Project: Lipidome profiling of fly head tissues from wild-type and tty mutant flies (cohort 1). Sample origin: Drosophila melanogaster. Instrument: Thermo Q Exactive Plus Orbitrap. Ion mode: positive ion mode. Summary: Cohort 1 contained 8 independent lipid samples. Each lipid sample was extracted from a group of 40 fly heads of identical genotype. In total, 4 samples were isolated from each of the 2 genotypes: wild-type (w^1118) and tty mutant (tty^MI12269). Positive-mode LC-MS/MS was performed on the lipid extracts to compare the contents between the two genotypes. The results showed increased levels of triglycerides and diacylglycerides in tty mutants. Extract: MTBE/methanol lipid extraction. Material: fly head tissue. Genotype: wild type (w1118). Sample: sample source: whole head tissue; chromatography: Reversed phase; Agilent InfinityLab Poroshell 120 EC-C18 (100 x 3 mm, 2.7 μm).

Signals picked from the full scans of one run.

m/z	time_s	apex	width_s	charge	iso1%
836.491	714	1.1e5	16	-	-
322.186	714	5.3e4	48	-	-
369.373	715	9.4e4	15	-	-
752.527	715	8.8e4	13	-	-
742.471	715	6.9e4	10	-	-
344.316	715	6.4e4	25	-	-
601.306	715	5.5e4	11	-	-
973.476	715	5.1e4	14	-	-
826.460	715	2.4e5	13	1	44
926.560	715	7.7e4	18	1	59
861.508	715	7.4e4	9	-	-
795.501	715	6.8e4	19	-	-
733.484	716	3.5e5	14	-	-
375.304	716	1.2e5	13	-	-
410.374	716	8.3e4	10	-	-
554.441	716	6.7e4	10	-	-
327.289	716	2.5e5	13	1	18
675.478	716	1.3e5	11	-	-
366.264	716	7.1e4	10	-	-
730.546	717	4.9e5	13	1	40
359.294	717	2.2e5	7	1	27
719.486	717	2.1e5	11	-	-
498.451	717	1.3e5	8	1	29
535.472	717	1.2e5	19	-	-
744.480	717	1.1e5	11	1	40
812.527	717	1.1e5	15	1	53
495.441	717	1.0e5	15	1	29
812.492	717	8.9e4	12	-	-
589.947	717	7.8e4	30	-	-
682.384	717	7.2e4	7	-	-
800.580	717	6.0e4	9	-	-
753.531	717	5.8e4	11	-	-
660.504	717	1.8e5	11	1	38
662.475	717	1.6e5	10	1	43
860.504	717	1.3e5	12	-	-
588.447	717	1.2e5	11	-	-
549.479	717	1.2e5	14	-	-
764.543	717	5.4e4	8	-	-
333.240	718	3.3e5	10	-	-
610.444	718	2.0e5	13	1	34
716.531	718	1.3e5	10	-	-
458.384	718	6.0e4	20	-	-
803.526	718	5.4e4	8	-	-
585.488	718	5.4e4	13	-	-
827.555	718	7.6e4	10	-	-
740.522	718	6.6e4	19	-	-
803.937	718	6.4e4	4	-	-
734.487	719	8.6e4	12	-	-
869.601	719	8.3e4	10	-	-
752.508	719	8.0e4	11	-	-
437.435	719	5.3e4	18	-	-
607.471	719	5.2e4	11	-	-
652.482	719	2.2e5	10	-	-
741.467	719	1.7e5	12	-	-
720.485	719	7.1e4	7	-	-
473.318	719	7.0e4	8	-	-
384.326	719	6.2e4	18	-	-
334.244	719	5.7e4	9	-	-
484.472	719	5.1e4	10	-	-
347.343	720	1.1e5	7	-	-
710.475	720	5.7e4	11	-	-
391.397	720	5.0e4	6	-	-
388.359	721	8.5e4	8	-	-
361.184	721	7.7e4	54	-	-
467.446	721	5.3e4	20	-	-
855.544	721	5.2e4	13	-	-
526.410	721	5.1e4	10	-	-
769.501	721	1.1e5	10	-	-
425.341	721	8.6e4	12	-	-
802.522	721	7.2e4	13	-	-
792.486	721	5.7e4	9	-	-
367.318	722	5.0e5	9	-	-
390.394	722	2.4e5	7	-	-
370.368	722	1.5e5	16	-	-
883.617	722	7.1e4	11	1	69
722.921	722	5.9e4	8	-	-
717.534	722	5.5e4	12	-	-
672.457	722	5.1e4	11	-	-
786.527	722	5.2e5	10	1	51
552.197	722	3.1e5	13	1	40
700.491	722	2.3e5	9	-	-
820.453	722	1.8e5	13	1	62
614.462	722	8.0e4	14	-	-
327.326	722	7.3e4	9	-	-
376.378	722	7.1e4	6	-	-
431.262	722	6.1e4	11	-	-
351.151	722	5.4e4	7	-	-
815.526	723	2.2e5	14	-	-
373.273	723	1.2e5	12	-	-
568.421	723	8.3e4	12	-	-
383.292	723	7.1e4	7	-	-
454.425	723	6.1e4	10	-	-
576.497	723	5.6e4	13	-	-
460.436	723	5.1e4	6	-	-
402.227	723	5.1e4	35	-	-
535.300	723	5.1e4	6	-	-
411.383	723	1.7e5	9	1	37
368.321	723	1.2e5	9	-	-
665.521	723	8.2e4	8	-	-
796.508	723	6.8e4	18	-	-
721.486	723	5.6e4	16	-	-
836.504	724	2.2e5	8	1	41
770.496	724	1.4e5	10	-	-
701.494	724	1.3e5	7	-	-
791.482	724	1.3e5	8	-	-
402.394	724	1.2e5	20	-	-
730.502	724	6.1e4	16	1	52
632.428	724	5.1e4	8	-	-
814.522	724	4.2e5	13	-	-
405.300	724	3.5e5	19	-	-
828.538	724	1.2e5	10	-	-
374.399	724	9.2e4	10	-	-
567.535	724	9.0e4	13	-	-
816.529	724	7.5e4	10	-	-
447.346	724	5.4e4	20	-	-
664.518	725	1.7e5	9	-	-
644.509	725	1.1e5	15	-	-
871.473	725	1.1e5	10	1	68
843.499	725	7.5e4	9	-	-
788.533	725	5.8e4	8	-	-
767.483	726	2.3e5	11	-	-
562.491	726	1.4e5	12	-	-
800.528	726	1.4e5	12	-	-
647.491	726	1.4e5	11	-	-
407.283	726	1.2e5	42	-	-
682.670	726	1.2e5	6	1	46
554.193	726	9.6e4	11	-	-
435.315	726	7.8e4	35	-	-
356.352	726	7.1e4	34	-	-
881.557	726	7.0e4	11	-	-
687.479	726	6.0e4	8	-	-
398.363	726	5.5e4	3	-	-
710.460	726	5.2e4	7	-	-
395.388	726	5.2e4	14	-	-
838.544	726	4.3e5	11	-	-
821.517	726	1.9e5	11	1	66
746.504	726	1.7e5	3	-	-
704.653	726	8.7e4	7	1	65
771.500	726	8.2e4	13	-	-
363.227	726	7.7e4	9	-	-
428.373	726	5.2e4	15	-	-
388.378	727	3.1e5	12	1	34
761.543	727	9.9e4	12	-	-
765.537	727	5.8e4	3	-	-
398.374	727	5.2e4	4	-	-
561.488	727	3.0e5	12	-	-
363.227	727	1.0e5	15	-	-
393.334	728	9.5e4	12	-	-
338.537	728	8.7e4	7	-	-
464.431	728	7.2e4	6	-	-
397.415	728	3.3e5	12	-	-
541.330	728	1.3e5	11	-	-
439.462	728	9.9e4	9	-	-
368.264	728	7.8e4	5	-	-
371.351	729	3.4e5	11	1	20
338.144	729	1.9e5	11	-	-
839.547	729	1.8e5	15	-	-
494.566	729	1.8e5	7	1	36
406.303	729	1.2e5	5	-	-
323.322	729	1.1e5	9	-	-
708.481	729	1.1e5	9	-	-
318.248	729	9.4e4	11	-	-
636.460	729	9.1e4	10	-	-
316.126	729	9.0e4	6	-	-
730.632	729	8.2e4	10	-	-
437.446	729	6.7e4	11	-	-
746.533	729	6.6e4	22	-	-
560.523	729	6.5e4	3	-	-
597.457	729	6.1e4	4	-	-
673.660	729	5.9e4	8	-	-
708.686	729	5.1e4	4	-	-
411.431	729	3.6e5	10	1	33
573.535	729	1.9e5	18	-	-
746.496	729	1.9e5	14	-	-
649.660	729	1.2e5	10	-	-
652.482	729	1.1e5	3	-	-
399.178	729	9.4e4	6	-	-
662.645	729	8.9e4	6	-	-
325.216	729	6.6e4	8	-	-
417.300	729	5.6e4	5	-	-
386.272	730	1.5e5	12	-	-
903.496	730	1.2e5	3	-	-
612.163	730	1.1e5	10	-	-
308.279	730	1.0e5	49	-	-
545.282	730	9.3e4	9	-	-
884.525	730	8.8e4	8	-	-
905.594	730	7.4e4	14	-	-
354.344	730	6.9e4	11	-	-
452.429	730	6.9e4	7	-	-
355.321	730	6.7e4	31	-	-
647.477	730	6.5e4	8	-	-
841.542	730	4.4e5	13	-	-
860.634	730	3.2e5	10	-	-
832.502	730	1.8e5	12	-	-
858.568	730	6.7e4	10	-	-
709.485	730	5.9e4	5	-	-
362.330	731	3.2e5	11	-	-
698.556	731	2.1e5	8	1	64
365.135	731	1.9e5	16	-	-
897.488	731	1.9e5	10	1	53
